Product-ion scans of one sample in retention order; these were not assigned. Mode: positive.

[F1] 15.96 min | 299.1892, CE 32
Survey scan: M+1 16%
(267.1638 | 24)
(285.1736 | 100)
(299.1912 | 16)

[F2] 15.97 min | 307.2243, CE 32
(80.9481 | 35)
(202.8736 | 77)
(203.8762 | 38)
(204.8740 | 60)
(218.8705 | 61)
(220.8811 | 100)
(221.8820 | 55)
(222.8834 | 69)
(260.8414 | 42)
(278.8518 | 37)

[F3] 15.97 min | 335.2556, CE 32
(80.9481 | 4)
(85.1009 | 3)
(91.0548 | 5)
(114.9124 | 2)
(149.0240 | 8)
(216.8730 | 4)
(289.1644 | 3)
(303.1435 | 6)
(335.2542 | 100)

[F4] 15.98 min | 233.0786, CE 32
(84.9596 | 23)
(106.9595 | 23)
(124.9700 | 15)
(155.0378 | 28)
(173.0486 | 95)
(189.0167 | 14)
(191.0585 | 19)
(201.0456 | 100)
(205.0098 | 17)
(219.0207 | 36)

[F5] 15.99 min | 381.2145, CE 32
(80.9481 | 100)
(100.1125 | 88)
(303.1418 | 65)

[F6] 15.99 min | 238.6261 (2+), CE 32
(89.0591 | 34)
(99.0803 | 36)
(149.0605 | 34)
(206.9876 | 31)
(208.0698 | 33)
(224.0634 | 100)
(224.9532 | 52)
(225.0469 | 88)
(241.0385 | 51)
(433.1988 | 72)

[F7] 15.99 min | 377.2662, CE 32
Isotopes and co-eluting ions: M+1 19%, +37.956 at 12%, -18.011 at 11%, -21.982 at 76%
(80.9477 | 6)
(220.8845 | 5)
(278.9416 | 6)
(296.9530 | 8)
(302.7896 | 6)
(328.4014 | 5)
(349.4091 | 22)
(349.9072 | 5)
(358.4120 | 6)
(377.2694 | 100)

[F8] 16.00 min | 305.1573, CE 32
(67.9350 | 13)
(201.8651 | 13)
(202.8731 | 30)
(203.8802 | 9)
(218.8684 | 40)
(219.8748 | 14)
(220.8840 | 54)
(234.9007 | 7)
(290.9632 | 14)
(305.1583 | 100)

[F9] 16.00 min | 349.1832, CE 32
(139.0155 | 2)
(200.8791 | 3)
(216.8731 | 3)
(218.8869 | 3)
(272.9824 | 10)
(285.1424 | 2)
(302.9456 | 3)
(303.1498 | 3)
(320.9566 | 4)
(349.1826 | 100)

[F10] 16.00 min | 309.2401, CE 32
(72.9370 | 43)
(80.9478 | 20)
(190.8724 | 44)
(206.8690 | 35)
(208.8833 | 100)
(221.1542 | 20)
(224.8812 | 29)
(236.8817 | 19)
(262.8938 | 39)
(294.9592 | 19)

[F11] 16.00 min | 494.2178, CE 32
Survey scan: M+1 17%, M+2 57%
(80.9478 | 18)
(82.9456 | 12)
(213.9408 | 19)
(228.9417 | 42)
(250.9639 | 15)
(353.3033 | 19)
(451.9054 | 22)
(494.2220 | 100)

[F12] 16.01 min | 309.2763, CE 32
(72.9370 | 15)
(190.8737 | 18)
(191.8813 | 8)
(206.8689 | 11)
(208.8847 | 35)
(224.8797 | 10)
(236.8801 | 9)
(262.8943 | 11)
(294.9570 | 11)
(309.2762 | 100)

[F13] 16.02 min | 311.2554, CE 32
(67.0547 | 56)
(80.9480 | 100)
(95.0860 | 53)
(159.1255 | 61)
(161.0963 | 61)
(225.0415 | 96)
(241.0405 | 48)
(302.7819 | 88)

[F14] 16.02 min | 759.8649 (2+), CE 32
(405.8746 | 10)
(435.9194 | 9)
(439.9147 | 27)
(453.9301 | 11)
(596.8964 | 18)
(597.9024 | 8)
(598.8906 | 100)
(599.8920 | 29)
(757.8651 | 19)
(920.8443 | 11)

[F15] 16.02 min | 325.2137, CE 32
(80.9477 | 46)
(202.8735 | 100)
(203.8800 | 29)
(218.8671 | 66)
(220.8834 | 94)
(278.9423 | 37)
(290.9629 | 60)
(296.9532 | 84)
(308.9730 | 63)
(314.9644 | 45)

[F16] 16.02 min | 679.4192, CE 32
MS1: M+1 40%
(80.9481 | 9)
(89.0592 | 4)
(483.6758 | 5)
(679.4230 | 100)

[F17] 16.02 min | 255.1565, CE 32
(80.9479 | 100)
(84.9598 | 54)
(138.9071 | 16)
(168.9256 | 17)
(196.9580 | 30)
(208.9781 | 21)
(213.0101 | 27)
(222.9942 | 36)
(227.0233 | 28)
(241.0467 | 45)

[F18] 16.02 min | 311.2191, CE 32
(57.0699 | 37)
(80.9480 | 72)
(95.0857 | 52)
(97.1011 | 37)
(107.0529 | 46)
(109.1018 | 48)
(123.1177 | 31)
(161.0959 | 37)
(225.0445 | 100)
(241.0377 | 47)

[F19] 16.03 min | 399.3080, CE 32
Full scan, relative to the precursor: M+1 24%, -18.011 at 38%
(57.0700 | 3)
(80.9476 | 5)
(82.9451 | 3)
(133.0338 | 5)
(161.0295 | 31)
(296.2972 | 3)
(399.3125 | 100)

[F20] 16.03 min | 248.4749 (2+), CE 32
(80.9479 | 52)
(99.0809 | 100)
(159.0666 | 96)
(188.9693 | 51)
(189.0205 | 45)
(202.9849 | 40)
(217.0152 | 58)
(220.9070 | 59)
(227.4522 | 100)
(227.9525 | 42)

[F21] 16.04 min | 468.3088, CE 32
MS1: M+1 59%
(80.9481 | 59)
(120.9264 | 25)
(131.9463 | 26)
(184.0730 | 31)
(327.2902 | 100)
(382.0421 | 29)
(436.2027 | 38)

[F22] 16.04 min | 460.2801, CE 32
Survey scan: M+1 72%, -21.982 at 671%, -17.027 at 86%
(71.9413 | 10)
(80.9478 | 14)
(164.9861 | 11)
(172.1788 | 10)
(176.9918 | 22)
(188.9439 | 11)
(302.8001 | 12)
(404.2145 | 12)
(417.2380 | 100)
(460.2836 | 62)

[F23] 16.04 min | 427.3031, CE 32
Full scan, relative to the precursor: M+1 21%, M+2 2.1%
(188.9441 | 3)
(189.0172 | 1)
(301.1401 | 2)
(315.1217 | 1)
(427.3059 | 100)

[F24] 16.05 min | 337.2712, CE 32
(63.0419 | 11)
(81.0521 | 23)
(99.0630 | 100)
(202.8737 | 22)
(218.8680 | 26)
(220.8844 | 22)
(263.2556 | 18)
(290.9630 | 17)
(308.9730 | 15)

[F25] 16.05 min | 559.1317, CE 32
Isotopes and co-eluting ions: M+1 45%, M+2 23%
(62.1213 | 3)
(62.1291 | 2)
(80.9475 | 3)
(559.1296 | 100)

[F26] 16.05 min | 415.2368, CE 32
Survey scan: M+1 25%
(112.9909 | 3)
(131.0016 | 3)
(295.1943 | 50)
(313.2049 | 100)
(327.2231 | 7)
(331.2157 | 13)
(369.2311 | 16)
(415.2320 | 18)

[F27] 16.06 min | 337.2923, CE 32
(63.0419 | 10)
(81.0525 | 19)
(99.0628 | 100)
(202.8735 | 12)
(218.8668 | 19)
(220.8841 | 18)
(263.2560 | 16)
(290.9643 | 11)
(308.9792 | 12)

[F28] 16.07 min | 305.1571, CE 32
(67.9351 | 12)
(201.8657 | 12)
(202.8734 | 29)
(203.8798 | 9)
(218.8680 | 41)
(219.8756 | 13)
(220.8840 | 51)
(234.8991 | 8)
(290.9619 | 14)
(305.1578 | 100)

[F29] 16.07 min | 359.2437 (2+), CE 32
(57.0701 | 52)
(71.0856 | 41)
(85.1012 | 30)
(95.0855 | 44)
(109.1014 | 25)
(208.9950 | 32)
(240.1291 | 78)
(241.0219 | 100)
(405.2159 | 55)
(406.2152 | 25)

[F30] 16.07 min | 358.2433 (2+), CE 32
(57.0702 | 51)
(71.0857 | 48)
(85.1012 | 33)
(95.0858 | 42)
(164.9847 | 53)
(238.0248 | 24)
(239.0221 | 59)
(311.1667 | 30)
(329.1769 | 25)
(403.2143 | 100)

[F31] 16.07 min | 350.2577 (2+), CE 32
(112.0282 | 100)
(131.0014 | 18)
(223.0493 | 21)
(231.1430 | 64)
(231.6451 | 14)
(295.1947 | 10)
(304.9421 | 11)
(313.2031 | 10)
(350.2602 | 65)
(387.2415 | 10)

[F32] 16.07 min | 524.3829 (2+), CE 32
(95.0856 | 24)
(109.1008 | 19)
(239.2367 | 23)
(240.1295 | 80)
(241.0219 | 58)
(359.2439 | 100)
(359.7455 | 42)
(405.2152 | 28)
(461.2390 | 19)
(479.2564 | 20)

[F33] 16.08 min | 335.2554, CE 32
(80.9475 | 1)
(91.0541 | 1)
(143.8959 | 1)
(200.8799 | 1)
(216.8734 | 1)
(218.8906 | 1)
(238.7960 | 1)
(303.1414 | 1)
(335.2561 | 100)

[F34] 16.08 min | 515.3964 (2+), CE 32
(80.9478 | 16)
(112.0279 | 60)
(131.0018 | 9)
(214.9633 | 10)
(223.0495 | 12)
(231.1443 | 42)
(313.2048 | 14)
(350.2574 | 100)
(350.7588 | 33)
(387.2468 | 10)

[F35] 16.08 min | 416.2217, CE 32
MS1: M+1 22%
(55.9345 | 22)
(71.9292 | 13)
(72.9371 | 18)
(90.9476 | 18)
(128.9637 | 12)
(296.1974 | 43)
(313.2058 | 23)
(314.2087 | 100)
(370.2372 | 17)
(416.2263 | 32)

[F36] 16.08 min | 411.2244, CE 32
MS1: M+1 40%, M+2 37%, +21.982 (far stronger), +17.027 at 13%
(80.9480 | 100)
(82.9456 | 6)

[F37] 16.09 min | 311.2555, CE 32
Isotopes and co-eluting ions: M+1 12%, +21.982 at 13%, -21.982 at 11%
(57.0701 | 57)
(69.0700 | 69)
(80.9480 | 58)
(84.9394 | 48)
(107.0509 | 51)
(144.9302 | 45)
(208.8822 | 66)
(225.0429 | 100)

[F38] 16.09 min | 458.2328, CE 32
(80.9479 | 93)
(122.0825 | 46)
(301.1404 | 58)
(302.1431 | 100)
(302.8014 | 63)
(314.1106 | 96)
(426.2328 | 93)

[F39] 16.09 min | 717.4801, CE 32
(67.9610 | 74)
(80.9480 | 100)
(326.0423 | 80)
(430.3367 | 81)

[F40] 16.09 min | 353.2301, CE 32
(97.9991 | 72)
(302.7764 | 100)

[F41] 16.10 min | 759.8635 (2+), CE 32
(405.8732 | 12)
(435.9206 | 12)
(439.9156 | 31)
(453.9296 | 12)
(596.8954 | 18)
(598.8907 | 100)
(599.8923 | 28)
(600.8948 | 8)
(757.8644 | 21)
(920.8345 | 10)

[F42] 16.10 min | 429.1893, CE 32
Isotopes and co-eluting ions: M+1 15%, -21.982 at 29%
(73.0467 | 1)
(80.9477 | 2)
(142.9388 | 14)
(184.0727 | 1)
(324.3235 | 1)
(325.3301 | 4)
(349.2275 | 2)
(359.0266 | 2)
(413.3073 | 1)
(429.1879 | 100)

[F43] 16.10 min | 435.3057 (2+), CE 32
(86.0965 | 14)
(184.0734 | 100)
(185.0767 | 4)
(196.9761 | 13)
(256.0018 | 11)
(264.2680 | 28)
(389.2014 | 7)
(425.8021 | 31)
(426.2986 | 13)
(426.7969 | 15)

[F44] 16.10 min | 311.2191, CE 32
(57.0701 | 62)
(80.9479 | 53)
(81.0705 | 48)
(95.0855 | 57)
(131.0014 | 57)
(153.0206 | 79)
(217.0369 | 82)
(225.0440 | 100)
(241.0356 | 42)
(296.9175 | 48)

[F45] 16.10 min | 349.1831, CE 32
(80.9477 | 2)
(82.9440 | 2)
(139.0153 | 2)
(200.8796 | 3)
(216.8734 | 2)
(218.8885 | 3)
(272.9828 | 9)
(302.9485 | 3)
(320.9590 | 4)
(349.1811 | 100)

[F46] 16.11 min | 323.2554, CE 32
(72.9371 | 31)
(84.9379 | 25)
(190.8727 | 48)
(191.8825 | 14)
(206.8671 | 33)
(208.8838 | 100)
(218.8662 | 27)
(220.8822 | 26)
(224.8792 | 21)
(308.9338 | 74)

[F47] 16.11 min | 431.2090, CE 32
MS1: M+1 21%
(80.9485 | 73)
(144.9373 | 31)
(192.9812 | 85)
(311.2976 | 100)
(312.3018 | 39)
(327.3395 | 28)
(329.1812 | 53)
(361.0309 | 36)
(385.2035 | 28)
(404.9336 | 27)

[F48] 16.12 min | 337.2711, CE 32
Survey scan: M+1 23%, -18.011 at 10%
(201.8677 | 3)
(202.8736 | 9)
(203.8799 | 3)
(218.8673 | 14)
(219.8749 | 3)
(220.8842 | 11)
(258.8658 | 3)
(290.9656 | 8)
(308.9817 | 8)
(337.2735 | 100)

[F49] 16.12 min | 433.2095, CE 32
(69.9903 | 24)
(80.9485 | 64)
(166.9875 | 30)
(184.0739 | 90)
(194.9808 | 81)
(255.0079 | 28)
(313.2706 | 25)
(387.2126 | 25)
(424.3006 | 53)
(424.7998 | 100)

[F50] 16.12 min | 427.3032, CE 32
(324.3261 | 100)

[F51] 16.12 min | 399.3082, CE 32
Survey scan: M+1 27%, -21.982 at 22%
(63.9408 | 1)
(80.9475 | 1)
(82.9450 | 1)
(161.0312 | 1)
(399.3100 | 100)

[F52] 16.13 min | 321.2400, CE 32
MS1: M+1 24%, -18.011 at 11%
(163.0056 | 10)
(175.0066 | 10)
(204.8732 | 19)
(206.8889 | 23)
(220.8707 | 16)
(221.8800 | 11)
(222.8821 | 18)
(289.1823 | 13)
(306.9419 | 19)
(321.2360 | 100)

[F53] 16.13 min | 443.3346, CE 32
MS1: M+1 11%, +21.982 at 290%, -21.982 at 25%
(80.9483 | 2)
(176.9931 | 4)
(209.0069 | 1)
(328.9353 | 1)
(363.1870 | 4)
(426.8004 | 1)
(443.3406 | 100)

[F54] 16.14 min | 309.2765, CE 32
(72.9372 | 53)
(190.8730 | 43)
(206.8690 | 30)
(208.8837 | 100)
(224.8777 | 19)
(262.8957 | 25)
(294.9567 | 36)
(295.2115 | 65)
(307.1358 | 75)
(309.2744 | 88)

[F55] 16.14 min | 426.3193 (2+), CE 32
(80.9482 | 32)
(86.0964 | 50)
(162.9466 | 42)
(180.9572 | 40)
(184.0741 | 63)
(198.9690 | 36)
(264.2702 | 78)
(366.2014 | 40)
(417.3105 | 100)
(417.8181 | 27)

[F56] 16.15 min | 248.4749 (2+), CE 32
(99.0808 | 66)
(146.9736 | 38)
(159.0658 | 100)
(163.0400 | 38)
(202.8951 | 55)
(202.9843 | 51)
(220.9053 | 42)
(227.4518 | 83)
(234.0461 | 37)
(236.4559 | 46)

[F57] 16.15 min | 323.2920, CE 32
(72.9376 | 28)
(84.9376 | 22)
(190.8725 | 38)
(191.8785 | 15)
(206.8686 | 28)
(208.8836 | 100)
(218.8663 | 21)
(220.8844 | 16)
(224.8786 | 18)
(308.9348 | 66)

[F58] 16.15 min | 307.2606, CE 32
(67.9355 | 18)
(202.8732 | 50)
(203.8747 | 25)
(204.8746 | 36)
(218.8686 | 54)
(219.8744 | 20)
(220.8837 | 87)
(221.8836 | 35)
(222.8837 | 40)
(307.2570 | 100)

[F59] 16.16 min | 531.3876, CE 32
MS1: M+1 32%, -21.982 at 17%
(72.9375 | 5)
(80.9480 | 7)
(82.9453 | 8)
(104.1071 | 6)
(265.9211 | 5)
(452.0020 | 5)
(531.3913 | 100)

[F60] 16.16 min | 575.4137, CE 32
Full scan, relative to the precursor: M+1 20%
(53.6802 | 6)
(97.0256 | 10)
(113.9642 | 6)
(575.4146 | 100)

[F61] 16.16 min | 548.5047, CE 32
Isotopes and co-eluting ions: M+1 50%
(57.0701 | 64)
(95.0856 | 52)
(107.0493 | 90)
(110.0606 | 58)
(136.1145 | 33)
(149.0600 | 100)
(184.0726 | 60)
(313.2755 | 70)
(328.3281 | 38)
(341.3023 | 44)

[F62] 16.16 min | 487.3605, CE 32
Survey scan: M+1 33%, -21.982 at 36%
(50.9799 | 6)
(74.9862 | 6)
(80.9479 | 15)
(82.9451 | 9)
(156.9542 | 13)
(429.1920 | 10)
(448.8528 | 7)
(487.3677 | 100)

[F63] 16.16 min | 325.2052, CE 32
(67.9353 | 26)
(80.9482 | 27)
(202.8736 | 100)
(218.8670 | 71)
(220.8843 | 96)
(278.9420 | 38)
(290.9631 | 58)
(296.9521 | 93)
(308.9724 | 66)
(314.9617 | 55)

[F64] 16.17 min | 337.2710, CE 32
(63.0419 | 15)
(81.0524 | 19)
(99.0629 | 100)
(218.8661 | 8)
(263.2552 | 21)
(319.2820 | 19)

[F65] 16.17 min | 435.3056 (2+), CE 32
(136.9543 | 17)
(152.9857 | 26)
(168.9807 | 31)
(195.9783 | 21)
(196.9759 | 100)
(235.0288 | 17)
(249.0435 | 15)
(313.2738 | 90)
(314.2766 | 20)
(389.2016 | 60)

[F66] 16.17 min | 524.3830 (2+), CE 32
(95.0857 | 39)
(109.1015 | 24)
(239.2372 | 41)
(240.1298 | 24)
(313.2735 | 100)
(359.2444 | 47)
(387.2037 | 35)
(405.2148 | 59)
(461.2414 | 28)
(479.2516 | 41)

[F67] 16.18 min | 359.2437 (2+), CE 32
(57.0702 | 72)
(71.0857 | 62)
(85.1013 | 43)
(95.0857 | 60)
(109.1013 | 34)
(241.0215 | 42)
(313.2738 | 46)
(387.2034 | 31)
(405.2155 | 100)
(461.2405 | 34)

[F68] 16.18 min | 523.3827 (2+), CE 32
(95.0856 | 33)
(239.2368 | 35)
(310.1693 | 25)
(311.1670 | 59)
(313.2738 | 100)
(329.1778 | 34)
(357.7453 | 26)
(385.2033 | 36)
(402.2179 | 27)
(403.2146 | 59)

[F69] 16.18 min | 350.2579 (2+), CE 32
(57.0701 | 13)
(71.0857 | 11)
(112.0281 | 30)
(131.0018 | 26)
(223.0490 | 18)
(231.1431 | 46)
(295.1944 | 27)
(313.2050 | 21)
(350.2580 | 100)
(387.2413 | 20)

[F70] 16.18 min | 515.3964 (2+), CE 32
(112.0282 | 11)
(131.0018 | 9)
(223.0492 | 7)
(231.1431 | 20)
(295.1945 | 11)
(313.2050 | 7)
(350.2578 | 100)
(350.7594 | 29)
(387.2419 | 8)

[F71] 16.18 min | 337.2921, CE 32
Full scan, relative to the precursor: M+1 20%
(63.0420 | 1)
(81.0522 | 1)
(99.0629 | 8)
(218.8696 | 1)
(263.2552 | 1)
(319.2820 | 1)
(337.2925 | 100)

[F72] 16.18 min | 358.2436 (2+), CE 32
(57.0702 | 51)
(71.0857 | 46)
(85.1013 | 34)
(95.0856 | 44)
(164.9846 | 42)
(311.1672 | 36)
(313.2744 | 29)
(329.1780 | 40)
(402.2172 | 45)
(403.2145 | 100)

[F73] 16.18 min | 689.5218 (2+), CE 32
(95.0856 | 22)
(239.2369 | 39)
(313.2735 | 97)
(314.2769 | 18)
(359.2441 | 100)
(359.7451 | 29)
(387.2043 | 24)
(405.2147 | 42)
(461.2424 | 19)
(479.2509 | 32)

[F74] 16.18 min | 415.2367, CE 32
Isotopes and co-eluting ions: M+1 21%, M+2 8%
(295.1943 | 50)
(313.2050 | 100)
(327.2231 | 8)
(331.2162 | 12)
(369.2315 | 16)

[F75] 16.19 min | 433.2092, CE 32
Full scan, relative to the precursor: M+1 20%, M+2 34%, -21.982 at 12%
(148.9739 | 16)
(150.9896 | 41)
(166.9848 | 48)
(173.0106 | 15)
(194.9799 | 100)
(209.0833 | 17)
(233.0323 | 20)
(247.0466 | 15)
(313.2736 | 85)
(387.2040 | 29)

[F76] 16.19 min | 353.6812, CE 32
(94.1009 | 100)

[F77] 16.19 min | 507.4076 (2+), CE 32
(71.0857 | 8)
(95.0855 | 8)
(104.0395 | 9)
(207.0714 | 20)
(223.1544 | 27)
(313.2740 | 9)
(342.2689 | 100)
(342.7701 | 38)
(371.2642 | 62)
(372.2666 | 13)

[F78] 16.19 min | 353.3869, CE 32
(88.3104 | 100)
(88.3220 | 83)
(175.1736 | 47)
(302.7715 | 57)

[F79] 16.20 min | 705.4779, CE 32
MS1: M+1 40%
(211.0462 | 16)
(225.0602 | 13)
(313.2739 | 19)
(355.1957 | 100)
(393.2105 | 65)
(407.2274 | 46)
(411.2202 | 16)
(437.2368 | 13)
(467.2486 | 14)
(705.4800 | 49)

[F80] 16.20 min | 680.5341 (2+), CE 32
(102.0913 | 5)
(112.0280 | 6)
(223.0499 | 5)
(231.1436 | 12)
(295.1943 | 5)
(298.3103 | 100)
(313.2040 | 6)
(350.2578 | 91)
(350.7594 | 23)
(387.2436 | 5)

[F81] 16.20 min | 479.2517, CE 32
(148.9745 | 8)
(166.9852 | 24)
(173.0103 | 8)
(174.9904 | 8)
(209.0830 | 9)
(223.0121 | 10)
(313.2729 | 23)
(387.2032 | 24)
(405.2147 | 100)
(461.2418 | 25)

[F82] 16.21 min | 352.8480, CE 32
(56.9443 | 84)
(137.0537 | 100)
(340.3375 | 100)

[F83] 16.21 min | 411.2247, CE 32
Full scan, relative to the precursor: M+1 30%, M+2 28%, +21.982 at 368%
(80.9480 | 100)

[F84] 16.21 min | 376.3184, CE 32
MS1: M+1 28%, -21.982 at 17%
(94.0739 | 1)
(94.0844 | 1)
(207.2360 | 1)
(296.9577 | 1)
(302.2151 | 1)
(312.1706 | 2)
(330.1806 | 3)
(348.1904 | 1)
(348.4128 | 1)
(376.3195 | 100)

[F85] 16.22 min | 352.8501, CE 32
(353.2664 | 100)

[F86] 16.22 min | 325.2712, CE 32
(80.9480 | 13)
(202.8736 | 31)
(218.8688 | 19)
(220.8838 | 34)
(278.9406 | 14)
(290.9630 | 17)
(296.9549 | 27)
(308.9730 | 19)
(314.9644 | 15)
(325.2725 | 100)

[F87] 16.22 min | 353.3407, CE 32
(84.0417 | 86)
(93.0918 | 86)
(197.1361 | 93)
(214.7904 | 86)
(241.2893 | 91)
(248.9413 | 100)
(288.2034 | 91)
(321.9562 | 84)
(324.0952 | 89)
(340.8400 | 84)

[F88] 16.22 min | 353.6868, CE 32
(52.7316 | 93)
(58.6349 | 100)
(61.0894 | 98)
(269.9518 | 97)

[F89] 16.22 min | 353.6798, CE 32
(109.2668 | 52)
(160.4459 | 64)
(224.2971 | 58)
(302.8076 | 100)

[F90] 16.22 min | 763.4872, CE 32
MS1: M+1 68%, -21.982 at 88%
(80.9480 | 56)
(184.0721 | 63)
(439.9143 | 100)
(440.9197 | 76)

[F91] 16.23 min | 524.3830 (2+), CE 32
(80.9474 | 3)
(86.0966 | 10)
(104.1071 | 67)
(124.9993 | 6)
(184.0359 | 4)
(184.0735 | 100)
(302.7997 | 3)
(506.3586 | 9)

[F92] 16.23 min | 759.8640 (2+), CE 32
(405.8718 | 11)
(435.9211 | 10)
(439.9160 | 31)
(453.9292 | 10)
(596.8949 | 17)
(597.9014 | 8)
(598.8905 | 100)
(599.8914 | 30)
(757.8655 | 22)
(920.8340 | 10)

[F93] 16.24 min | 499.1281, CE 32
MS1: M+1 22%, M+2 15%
(60.0443 | 1)
(61.0037 | 1)
(80.9476 | 2)
(207.0040 | 1)
(302.7759 | 1)
(399.1150 | 1)
(499.1283 | 100)

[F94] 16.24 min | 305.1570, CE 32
(51.9401 | 6)
(67.9351 | 11)
(201.8655 | 12)
(202.8734 | 24)
(203.8782 | 8)
(218.8685 | 33)
(219.8756 | 11)
(220.8840 | 41)
(290.9615 | 12)
(305.1587 | 100)

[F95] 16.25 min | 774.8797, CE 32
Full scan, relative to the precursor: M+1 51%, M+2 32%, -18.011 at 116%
(66.9661 | 27)
(80.9477 | 40)
(184.0714 | 50)
(198.1346 | 28)
(291.8068 | 28)
(439.9178 | 100)
(598.8961 | 83)
(599.8736 | 32)

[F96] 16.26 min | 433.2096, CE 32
(134.9590 | 19)
(150.9907 | 22)
(166.9860 | 39)
(184.0738 | 20)
(194.9796 | 100)
(233.0297 | 17)
(247.0448 | 15)
(313.2723 | 91)
(387.2029 | 30)
(424.8040 | 20)

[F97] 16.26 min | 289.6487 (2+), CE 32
(57.0700 | 34)
(70.0650 | 17)
(71.0858 | 17)
(88.0757 | 53)
(89.0795 | 17)
(106.0864 | 100)
(107.0898 | 28)
(232.1078 | 26)
(256.0047 | 22)
(271.2833 | 24)

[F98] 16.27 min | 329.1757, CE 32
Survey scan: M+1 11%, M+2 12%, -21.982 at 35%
(80.9479 | 4)
(98.9842 | 56)
(174.9928 | 10)
(293.1178 | 9)
(295.1361 | 17)
(297.1537 | 14)
(313.1441 | 4)
(315.1622 | 50)
(319.2326 | 5)
(329.1731 | 100)

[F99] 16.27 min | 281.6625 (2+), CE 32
(104.1070 | 20)
(112.9912 | 20)
(129.5246 | 20)
(148.5329 | 65)
(157.5380 | 66)
(184.0746 | 23)
(250.1776 | 100)
(281.6619 | 62)
(299.0649 | 24)
(299.1875 | 48)

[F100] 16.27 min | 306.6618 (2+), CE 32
(57.0701 | 37)
(102.9848 | 42)
(120.9954 | 100)
(203.8751 | 38)
(219.8688 | 40)
(220.8839 | 57)
(221.8822 | 46)
(240.0983 | 48)
(256.0142 | 37)
(314.0292 | 38)

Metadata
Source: Homo sapiens
MS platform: Thermo Q Exactive HF-X Orbitrap
Study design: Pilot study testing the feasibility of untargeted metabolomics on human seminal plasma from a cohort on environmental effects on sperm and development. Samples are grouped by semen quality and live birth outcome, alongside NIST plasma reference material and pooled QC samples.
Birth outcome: Not-live birth
Clinical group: low semen quality
Material: seminal plasma
Sample: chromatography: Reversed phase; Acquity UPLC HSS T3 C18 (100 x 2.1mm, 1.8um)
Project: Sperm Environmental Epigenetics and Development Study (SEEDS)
